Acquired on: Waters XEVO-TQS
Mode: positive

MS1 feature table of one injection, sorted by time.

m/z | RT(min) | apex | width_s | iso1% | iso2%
96.315 | 5.67 | 2.2e7 | 16 | - | -
95.874 | 5.67 | 2.2e7 | 16 | - | -
143.467 | 5.67 | 1.9e7 | 18 | - | -
95.685 | 5.67 | 1.8e7 | 16 | - | -
96.378 | 5.67 | 1.8e7 | 16 | - | -
125.628 | 5.67 | 1.7e7 | 14 | - | -
126.384 | 5.67 | 1.7e7 | 14 | - | -
95.559 | 5.67 | 1.3e7 | 16 | - | -
143.530 | 5.67 | 1.3e7 | 14 | - | -
126.447 | 5.67 | 9.3e6 | 14 | - | -
96.946 | 5.67 | 7.0e6 | 18 | - | -
96.819 | 5.67 | 6.9e6 | 14 | - | -
97.261 | 5.67 | 6.8e6 | 14 | - | -
97.009 | 5.67 | 6.8e6 | 12 | - | -
181.099 | 5.67 | 6.7e6 | 8 | - | -
97.072 | 5.67 | 6.6e6 | 18 | - | -
143.908 | 5.67 | 6.1e6 | 10 | - | -
143.593 | 5.67 | 5.6e6 | 12 | - | -
96.693 | 5.67 | 5.0e6 | 14 | - | -
181.288 | 5.67 | 4.9e6 | 8 | - | -
96.504 | 5.67 | 4.8e6 | 8 | - | -
321.215 | 5.67 | 4.6e6 | 28 | - | -
143.782 | 5.67 | 4.3e6 | 12 | - | -
144.034 | 5.67 | 4.2e6 | 10 | - | -
284.155 | 5.67 | 3.5e6 | 10 | - | -
142.963 | 5.70 | 5.3e7 | 14 | - | -
143.089 | 5.70 | 5.2e7 | 16 | - | -
143.215 | 5.70 | 5.2e7 | 14 | - | -
142.774 | 5.70 | 5.1e7 | 14 | - | -
142.900 | 5.70 | 5.1e7 | 16 | - | -
143.152 | 5.70 | 5.0e7 | 16 | - | -
142.711 | 5.70 | 4.5e7 | 16 | - | -
143.341 | 5.70 | 4.4e7 | 14 | - | -
142.647 | 5.70 | 4.2e7 | 16 | - | -
142.584 | 5.70 | 4.0e7 | 16 | - | -
143.404 | 5.70 | 3.6e7 | 14 | - | -
96.252 | 5.70 | 2.7e7 | 16 | - | -
96.063 | 5.70 | 2.6e7 | 16 | - | -
96.126 | 5.70 | 2.6e7 | 14 | - | -
126.258 | 5.70 | 2.4e7 | 14 | - | -
125.691 | 5.70 | 2.4e7 | 12 | - | -
95.937 | 5.70 | 2.4e7 | 16 | - | -
142.521 | 5.70 | 2.2e7 | 12 | - | -
125.754 | 5.70 | 2.2e7 | 14 | - | -
95.748 | 5.70 | 2.1e7 | 16 | - | -
95.811 | 5.70 | 2.0e7 | 16 | - | -
95.622 | 5.70 | 1.7e7 | 16 | - | -
96.441 | 5.70 | 1.1e7 | 14 | - | -
96.883 | 5.70 | 7.7e6 | 16 | - | -
97.135 | 5.70 | 7.6e6 | 14 | - | -
97.198 | 5.70 | 7.2e6 | 18 | - | -
97.324 | 5.70 | 6.6e6 | 14 | - | -
180.973 | 5.70 | 5.8e6 | 8 | - | -
181.225 | 5.70 | 5.8e6 | 8 | - | -
180.910 | 5.70 | 5.6e6 | 8 | - | -
181.036 | 5.70 | 5.5e6 | 8 | - | -
181.162 | 5.70 | 5.5e6 | 8 | - | -
180.847 | 5.70 | 5.4e6 | 8 | - | -
96.756 | 5.70 | 5.3e6 | 16 | - | -
126.510 | 5.70 | 5.1e6 | 8 | - | -
144.223 | 5.70 | 4.9e6 | 10 | - | -
180.784 | 5.70 | 4.5e6 | 8 | - | -
144.286 | 5.70 | 4.4e6 | 12 | - | -
97.387 | 5.70 | 4.4e6 | 12 | - | -
143.971 | 5.70 | 4.3e6 | 10 | - | -
284.028 | 5.70 | 4.0e6 | 12 | - | -
143.719 | 5.70 | 4.0e6 | 8 | - | -
284.281 | 5.70 | 3.5e6 | 16 | - | -
175.363 | 5.73 | 5.4e7 | 12 | - | -
174.606 | 5.73 | 4.8e7 | 12 | - | -
174.543 | 5.73 | 3.9e7 | 10 | - | -
175.426 | 5.73 | 3.4e7 | 12 | 17 | -
176.182 | 5.73 | 5.9e6 | 12 | - | -
176.056 | 5.73 | 5.5e6 | 8 | - | -
144.160 | 5.73 | 4.9e6 | 12 | - | -
176.245 | 5.73 | 4.7e6 | 8 | - | -
176.119 | 5.73 | 4.5e6 | 10 | - | -
174.480 | 5.77 | 1.1e7 | 12 | - | -
175.615 | 5.77 | 5.3e6 | 12 | - | -
318.127 | 5.83 | 6.5e6 | 20 | - | -
317.748 | 5.83 | 5.7e6 | 20 | - | -
188.474 | 5.83 | 4.7e6 | 28 | - | -
317.875 | 5.87 | 6.3e6 | 14 | 66 | -
318.253 | 5.87 | 5.7e6 | 16 | - | -
318.001 | 5.87 | 5.6e6 | 22 | - | -
317.938 | 5.87 | 5.2e6 | 20 | - | -
320.963 | 5.87 | 4.1e6 | 20 | - | -
321.341 | 5.87 | 3.7e6 | 14 | - | -
159.163 | 5.90 | 9.6e6 | 12 | - | -
158.721 | 5.90 | 7.9e6 | 14 | - | -
159.226 | 5.90 | 7.0e6 | 12 | - | -
159.037 | 5.90 | 6.7e6 | 12 | - | -
159.352 | 5.90 | 6.6e6 | 10 | - | -
159.100 | 5.90 | 6.6e6 | 14 | - | -
158.658 | 5.90 | 6.5e6 | 8 | - | -
159.289 | 5.90 | 6.5e6 | 8 | - | -
158.785 | 5.90 | 6.1e6 | 10 | - | -
280.121 | 5.90 | 5.8e6 | 22 | - | -
280.436 | 5.90 | 4.5e6 | 16 | - | -
320.837 | 5.90 | 4.2e6 | 28 | - | -
167.862 | 5.90 | 3.3e6 | 14 | - | -
158.848 | 5.93 | 6.9e6 | 10 | - | -
158.974 | 5.93 | 6.7e6 | 12 | - | -
317.812 | 5.93 | 6.6e6 | 20 | - | -
318.190 | 5.93 | 6.6e6 | 20 | - | -
318.064 | 5.93 | 6.3e6 | 18 | - | -
158.911 | 5.93 | 5.8e6 | 10 | - | -
158.595 | 5.93 | 5.7e6 | 8 | - | -
189.419 | 5.93 | 5.2e6 | 26 | - | -
279.743 | 5.93 | 4.5e6 | 20 | - | -
239.845 | 5.93 | 3.8e6 | 18 | - | -
262.094 | 5.97 | 6.8e6 | 22 | - | -
279.869 | 5.97 | 6.3e6 | 16 | - | -
262.346 | 5.97 | 6.3e6 | 18 | - | -
279.932 | 5.97 | 5.6e6 | 26 | - | -
279.995 | 5.97 | 5.4e6 | 26 | - | -
174.354 | 5.97 | 5.2e6 | 28 | - | -
201.143 | 5.97 | 4.9e6 | 14 | - | -
305.773 | 5.97 | 4.7e6 | 38 | - | -
321.026 | 5.97 | 4.5e6 | 26 | - | -
279.806 | 6.00 | 6.1e6 | 20 | - | -
280.310 | 6.00 | 6.0e6 | 36 | - | -
280.184 | 6.00 | 5.2e6 | 24 | - | -
280.247 | 6.00 | 5.1e6 | 24 | - | -
280.058 | 6.00 | 4.8e6 | 36 | - | -
200.828 | 6.00 | 4.7e6 | 18 | - | -
263.040 | 6.00 | 4.7e6 | 12 | - | -
279.680 | 6.00 | 4.6e6 | 18 | - | -
167.798 | 6.00 | 4.4e6 | 16 | - | -
279.616 | 6.00 | 4.4e6 | 18 | - | -
202.782 | 6.03 | 5.4e7 | 12 | - | -
203.412 | 6.03 | 5.3e7 | 12 | - | -
202.719 | 6.03 | 5.2e7 | 12 | - | -
202.656 | 6.03 | 4.6e7 | 12 | - | -
202.593 | 6.03 | 3.4e7 | 14 | - | -
245.076 | 6.03 | 1.8e7 | 34 | - | -
244.824 | 6.03 | 1.7e7 | 34 | - | -
204.106 | 6.03 | 8.8e6 | 8 | - | -
204.232 | 6.03 | 7.9e6 | 10 | - | -
203.665 | 6.03 | 7.7e6 | 10 | - | -
204.169 | 6.03 | 7.5e6 | 8 | - | -
204.295 | 6.03 | 7.5e6 | 8 | - | -
201.206 | 6.03 | 5.9e6 | 18 | - | -
204.358 | 6.03 | 5.9e6 | 8 | - | -
203.728 | 6.03 | 5.6e6 | 10 | - | -
201.080 | 6.03 | 5.2e6 | 18 | - | -
200.765 | 6.03 | 4.4e6 | 18 | - | -
326.635 | 6.03 | 4.0e6 | 18 | - | -
157.020 | 6.07 | 1.6e7 | 8 | - | -
157.146 | 6.07 | 1.6e7 | 8 | - | -
156.893 | 6.07 | 1.5e7 | 8 | - | -
157.083 | 6.07 | 1.4e7 | 8 | - | -
202.530 | 6.07 | 1.4e7 | 12 | - | -
157.335 | 6.07 | 1.3e7 | 8 | - | -
262.662 | 6.07 | 4.0e6 | 8 | - | -
324.240 | 6.10 | 6.9e6 | 16 | - | -
126.195 | 6.10 | 6.3e6 | 10 | - | -
305.899 | 6.10 | 3.9e6 | 28 | - | -
95.307 | 6.13 | 2.5e7 | 14 | - | -
94.613 | 6.13 | 2.1e7 | 12 | - | -
94.676 | 6.13 | 2.0e7 | 14 | - | -
95.433 | 6.13 | 1.2e7 | 14 | - | -
122.161 | 6.13 | 9.5e6 | 12 | - | -
80.808 | 6.13 | 9.2e6 | 12 | - | -
121.908 | 6.13 | 8.6e6 | 8 | - | -
80.745 | 6.13 | 8.3e6 | 10 | - | -
81.249 | 6.13 | 8.3e6 | 12 | - | -
122.224 | 6.13 | 7.9e6 | 12 | - | -
81.123 | 6.13 | 7.7e6 | 10 | - | -
126.069 | 6.13 | 7.4e6 | 10 | - | -
121.845 | 6.13 | 7.4e6 | 12 | - | -
121.782 | 6.13 | 7.1e6 | 12 | - | -
121.656 | 6.13 | 7.0e6 | 8 | - | -
125.880 | 6.13 | 6.7e6 | 12 | - | -
122.350 | 6.13 | 6.6e6 | 8 | - | -
125.817 | 6.13 | 5.7e6 | 10 | - | -
125.691 | 6.13 | 5.4e6 | 10 | - | -
324.366 | 6.13 | 5.0e6 | 14 | - | -
306.277 | 6.13 | 4.5e6 | 16 | - | -
143.593 | 6.17 | 3.8e7 | 12 | - | -
144.097 | 6.17 | 3.5e7 | 12 | - | -
125.439 | 6.17 | 3.5e7 | 16 | - | -
144.160 | 6.17 | 3.5e7 | 12 | - | -
144.286 | 6.17 | 3.3e7 | 12 | - | -
144.034 | 6.17 | 3.3e7 | 12 | - | -
144.223 | 6.17 | 3.3e7 | 12 | - | -
143.908 | 6.17 | 3.3e7 | 12 | - | -
143.971 | 6.17 | 3.3e7 | 12 | - | -
143.845 | 6.17 | 3.3e7 | 12 | - | -
95.244 | 6.17 | 3.2e7 | 12 | - | -
143.782 | 6.17 | 3.1e7 | 12 | - | -
143.719 | 6.17 | 3.0e7 | 12 | - | -
94.991 | 6.17 | 3.0e7 | 12 | - | -
94.928 | 6.17 | 3.0e7 | 12 | - | -
95.054 | 6.17 | 2.9e7 | 14 | - | -
95.180 | 6.17 | 2.9e7 | 12 | - | -
94.865 | 6.17 | 2.8e7 | 12 | - | -
95.117 | 6.17 | 2.7e7 | 16 | - | -
94.802 | 6.17 | 2.6e7 | 12 | - | -
144.349 | 6.17 | 2.6e7 | 12 | - | -
143.656 | 6.17 | 2.6e7 | 14 | - | -
94.739 | 6.17 | 2.3e7 | 14 | - | -
144.412 | 6.17 | 2.2e7 | 12 | - | -
95.370 | 6.17 | 2.0e7 | 12 | - | -
125.502 | 6.17 | 1.8e7 | 14 | - | -
94.550 | 6.17 | 1.6e7 | 12 | - | -
124.493 | 6.17 | 1.3e7 | 18 | - | -
144.476 | 6.17 | 1.2e7 | 12 | - | -
80.934 | 6.17 | 1.0e7 | 10 | - | -
173.282 | 6.17 | 9.6e6 | 20 | - | -
81.186 | 6.17 | 9.5e6 | 12 | - | -
81.060 | 6.17 | 9.3e6 | 10 | - | -
122.035 | 6.17 | 8.2e6 | 12 | - | -
80.618 | 6.17 | 8.1e6 | 10 | - | -
121.972 | 6.17 | 7.9e6 | 10 | - | -
80.997 | 6.17 | 7.9e6 | 10 | - | -
80.871 | 6.17 | 7.8e6 | 10 | - | -
122.287 | 6.17 | 7.7e6 | 10 | - | -
126.006 | 6.17 | 7.7e6 | 12 | - | -
121.719 | 6.17 | 7.6e6 | 10 | - | -
80.682 | 6.17 | 7.6e6 | 10 | - | -
125.943 | 6.17 | 6.9e6 | 12 | - | -
80.555 | 6.17 | 6.4e6 | 8 | - | -
125.754 | 6.17 | 6.3e6 | 8 | - | -
144.539 | 6.17 | 6.1e6 | 8 | - | -
319.765 | 6.20 | 5.4e7 | 28 | - | -
320.333 | 6.20 | 5.3e7 | 28 | - | -
322.223 | 6.20 | 7.7e6 | 10 | - | -
321.908 | 6.20 | 6.7e6 | 10 | - | -
321.782 | 6.20 | 6.1e6 | 8 | - | -
319.639 | 6.23 | 4.9e7 | 26 | - | -
319.576 | 6.23 | 4.1e7 | 28 | - | -
322.286 | 6.23 | 8.2e6 | 8 | - | -
321.971 | 6.23 | 7.4e6 | 10 | - | -
321.845 | 6.23 | 7.3e6 | 10 | - | -
322.160 | 6.23 | 7.3e6 | 10 | - | -
322.097 | 6.23 | 6.9e6 | 8 | - | -
322.034 | 6.23 | 6.6e6 | 8 | - | -
321.719 | 6.23 | 6.4e6 | 8 | - | -
321.656 | 6.23 | 6.1e6 | 8 | - | -
321.593 | 6.23 | 6.1e6 | 10 | - | -
322.349 | 6.23 | 5.6e6 | 10 | - | -
173.409 | 6.27 | 5.9e6 | 14 | - | -
321.467 | 6.27 | 5.4e6 | 10 | - | -
157.272 | 6.30 | 1.3e7 | 8 | - | -
189.293 | 6.30 | 1.0e7 | 12 | - | -
156.830 | 6.33 | 1.4e7 | 8 | - | -
189.104 | 6.33 | 1.2e7 | 12 | - | -
189.230 | 6.33 | 1.2e7 | 12 | - | -
188.978 | 6.33 | 1.2e7 | 12 | - | -
189.167 | 6.33 | 1.2e7 | 12 | - | -
188.852 | 6.33 | 1.0e7 | 12 | - | -
188.915 | 6.33 | 1.0e7 | 10 | - | -
188.789 | 6.33 | 1.0e7 | 12 | - | -
188.726 | 6.33 | 1.0e7 | 10 | - | -
189.356 | 6.33 | 9.6e6 | 10 | - | -
189.419 | 6.33 | 6.4e6 | 10 | - | -
318.316 | 6.33 | 4.6e6 | 12 | - | -
159.100 | 6.37 | 2.3e7 | 10 | - | -
158.785 | 6.37 | 2.2e7 | 10 | - | -
159.163 | 6.37 | 2.2e7 | 10 | - | -
158.974 | 6.37 | 2.1e7 | 10 | - | -
158.911 | 6.37 | 2.1e7 | 12 | - | -
158.721 | 6.37 | 2.1e7 | 8 | - | -
158.658 | 6.37 | 2.1e7 | 10 | - | -
158.848 | 6.37 | 1.9e7 | 10 | - | -
141.072 | 6.40 | 3.5e7 | 12 | - | -
141.009 | 6.40 | 3.4e7 | 14 | - | -
141.135 | 6.40 | 3.4e7 | 14 | - | -
141.198 | 6.40 | 3.3e7 | 14 | - | -
140.946 | 6.40 | 3.3e7 | 16 | - | -
140.882 | 6.40 | 3.2e7 | 16 | - | -
141.261 | 6.40 | 3.1e7 | 16 | - | -
140.819 | 6.40 | 3.0e7 | 16 | - | -
140.693 | 6.40 | 2.9e7 | 12 | - | -
140.756 | 6.40 | 2.9e7 | 16 | - | -
141.324 | 6.40 | 2.7e7 | 12 | - | -
140.630 | 6.40 | 2.7e7 | 12 | - | -
303.693 | 6.40 | 2.2e7 | 22 | - | -
140.567 | 6.40 | 2.2e7 | 10 | - | -
141.387 | 6.40 | 2.2e7 | 12 | - | -
159.037 | 6.40 | 2.1e7 | 10 | - | -
159.226 | 6.40 | 2.1e7 | 10 | - | -
159.289 | 6.40 | 1.8e7 | 10 | - | -
159.352 | 6.40 | 1.7e7 | 10 | - | -
354.241 | 6.40 | 1.4e7 | 8 | - | -
140.504 | 6.40 | 1.4e7 | 8 | - | -
354.052 | 6.40 | 1.3e7 | 8 | - | -
354.115 | 6.40 | 1.3e7 | 10 | - | -
353.926 | 6.40 | 1.3e7 | 8 | - | -
354.304 | 6.40 | 1.3e7 | 8 | - | -
354.178 | 6.40 | 1.3e7 | 8 | - | -
353.989 | 6.40 | 1.1e7 | 8 | - | -
353.863 | 6.40 | 1.1e7 | 8 | - | -
353.737 | 6.40 | 1.1e7 | 12 | - | -
353.800 | 6.40 | 1.1e7 | 12 | - | -
150.338 | 6.43 | 5.2e7 | 14 | - | -
283.146 | 6.43 | 5.1e7 | 14 | - | -
283.272 | 6.43 | 5.0e7 | 14 | - | -
149.644 | 6.43 | 4.9e7 | 14 | - | -
149.581 | 6.43 | 4.3e7 | 14 | - | -
150.401 | 6.43 | 4.0e7 | 14 | - | -
283.398 | 6.43 | 3.9e7 | 14 | - | -
283.461 | 6.43 | 2.8e7 | 12 | - | -
149.518 | 6.43 | 2.7e7 | 16 | - | -
150.464 | 6.43 | 2.1e7 | 14 | - | -
396.026 | 6.47 | 5.0e7 | 10 | 44 | -
395.270 | 6.47 | 5.0e7 | 12 | - | -
396.152 | 6.47 | 4.9e7 | 10 | - | -
395.081 | 6.47 | 4.9e7 | 12 | 81 | -
396.089 | 6.47 | 4.9e7 | 10 | - | -
396.215 | 6.47 | 4.9e7 | 10 | - | -
395.144 | 6.47 | 4.8e7 | 12 | - | -
395.837 | 6.47 | 4.8e7 | 10 | - | -
395.774 | 6.47 | 4.7e7 | 10 | - | -
395.963 | 6.47 | 4.6e7 | 10 | 64 | -
395.018 | 6.47 | 4.6e7 | 12 | 72 | -
283.209 | 6.47 | 4.5e7 | 14 | - | -
395.396 | 6.47 | 4.5e7 | 12 | - | -
396.278 | 6.47 | 4.5e7 | 10 | - | -
283.335 | 6.47 | 4.5e7 | 16 | - | -
395.333 | 6.47 | 4.5e7 | 14 | - | -
394.955 | 6.47 | 4.5e7 | 12 | 78 | -
396.341 | 6.47 | 4.4e7 | 10 | - | -
291.088 | 6.47 | 4.4e7 | 10 | - | -
395.900 | 6.47 | 4.4e7 | 10 | - | -
395.648 | 6.47 | 4.4e7 | 10 | - | -
395.207 | 6.47 | 4.4e7 | 14 | - | -
394.829 | 6.47 | 4.3e7 | 14 | - | -
394.892 | 6.47 | 4.3e7 | 16 | - | -
395.711 | 6.47 | 4.2e7 | 10 | - | -
291.151 | 6.47 | 4.1e7 | 12 | - | -
394.703 | 6.47 | 4.1e7 | 12 | - | -
113.525 | 6.47 | 4.1e7 | 42 | - | -
394.766 | 6.47 | 4.0e7 | 14 | - | -
291.214 | 6.47 | 3.9e7 | 12 | - | -
71.919 | 6.47 | 3.9e7 | 18 | - | -
72.108 | 6.47 | 3.9e7 | 40 | - | -
71.856 | 6.47 | 3.9e7 | 38 | - | -
291.025 | 6.47 | 3.9e7 | 12 | - | -
72.045 | 6.47 | 3.8e7 | 38 | - | -
290.899 | 6.47 | 3.8e7 | 10 | - | -
291.340 | 6.47 | 3.8e7 | 12 | - | -
71.730 | 6.47 | 3.7e7 | 40 | - | -
71.793 | 6.47 | 3.7e7 | 38 | - | -
71.982 | 6.47 | 3.7e7 | 40 | - | -
291.277 | 6.47 | 3.7e7 | 10 | - | -
396.405 | 6.47 | 3.6e7 | 10 | - | -
72.234 | 6.47 | 3.6e7 | 38 | - | -
290.773 | 6.47 | 3.6e7 | 10 | - | -
72.171 | 6.47 | 3.6e7 | 38 | - | -
290.836 | 6.47 | 3.5e7 | 10 | - | -
436.172 | 6.47 | 3.3e7 | 8 | - | -
394.640 | 6.47 | 3.3e7 | 36 | - | -
436.235 | 6.47 | 3.3e7 | 8 | - | -
71.667 | 6.47 | 3.3e7 | 40 | - | -
290.710 | 6.47 | 3.3e7 | 12 | - | -
72.297 | 6.47 | 3.2e7 | 22 | - | -
290.647 | 6.47 | 3.2e7 | 12 | - | -
436.046 | 6.47 | 3.1e7 | 8 | - | -
71.604 | 6.47 | 3.1e7 | 20 | - | -
114.470 | 6.47 | 3.1e7 | 20 | - | -
291.403 | 6.47 | 3.0e7 | 12 | - | -
435.983 | 6.47 | 3.0e7 | 8 | - | -
436.298 | 6.47 | 2.7e7 | 8 | - | -
435.794 | 6.47 | 2.7e7 | 8 | - | -
72.360 | 6.47 | 2.6e7 | 22 | - | -
85.157 | 6.47 | 2.4e7 | 38 | - | -
85.220 | 6.47 | 2.3e7 | 38 | - | -
71.541 | 6.47 | 2.3e7 | 38 | - | -
85.346 | 6.47 | 1.6e7 | 10 | - | -
393.190 | 6.47 | 1.5e7 | 8 | - | -
451.487 | 6.50 | 5.3e7 | 10 | - | -
290.962 | 6.50 | 4.1e7 | 12 | - | -
291.466 | 6.50 | 2.9e7 | 10 | - | -
274.889 | 6.50 | 2.7e7 | 18 | - | -
412.539 | 6.50 | 2.5e7 | 10 | - | -
290.583 | 6.50 | 2.4e7 | 8 | - | -
274.763 | 6.50 | 2.3e7 | 14 | - | -
320.963 | 6.50 | 1.4e7 | 26 | - | -
72.423 | 6.50 | 1.3e7 | 8 | - | -
84.527 | 6.50 | 1.3e7 | 8 | - | -
321.341 | 6.50 | 1.1e7 | 24 | - | -
451.046 | 6.53 | 3.0e7 | 12 | - | -
451.109 | 6.53 | 2.9e7 | 12 | - | -
450.983 | 6.53 | 2.8e7 | 10 | - | -
450.920 | 6.53 | 2.7e7 | 14 | 83 | -
450.857 | 6.53 | 2.6e7 | 10 | 89 | -
275.078 | 6.53 | 2.6e7 | 16 | - | -
275.204 | 6.53 | 2.6e7 | 16 | - | -
451.172 | 6.53 | 2.6e7 | 10 | - | -
274.952 | 6.53 | 2.5e7 | 18 | - | -
275.141 | 6.53 | 2.5e7 | 16 | - | -
275.331 | 6.53 | 2.5e7 | 14 | - | -
275.015 | 6.53 | 2.5e7 | 16 | - | -
451.235 | 6.53 | 2.5e7 | 12 | - | -
451.298 | 6.53 | 2.4e7 | 12 | - | -
450.794 | 6.53 | 2.3e7 | 10 | - | -
274.826 | 6.53 | 2.3e7 | 18 | - | -
275.268 | 6.53 | 2.3e7 | 18 | - | -
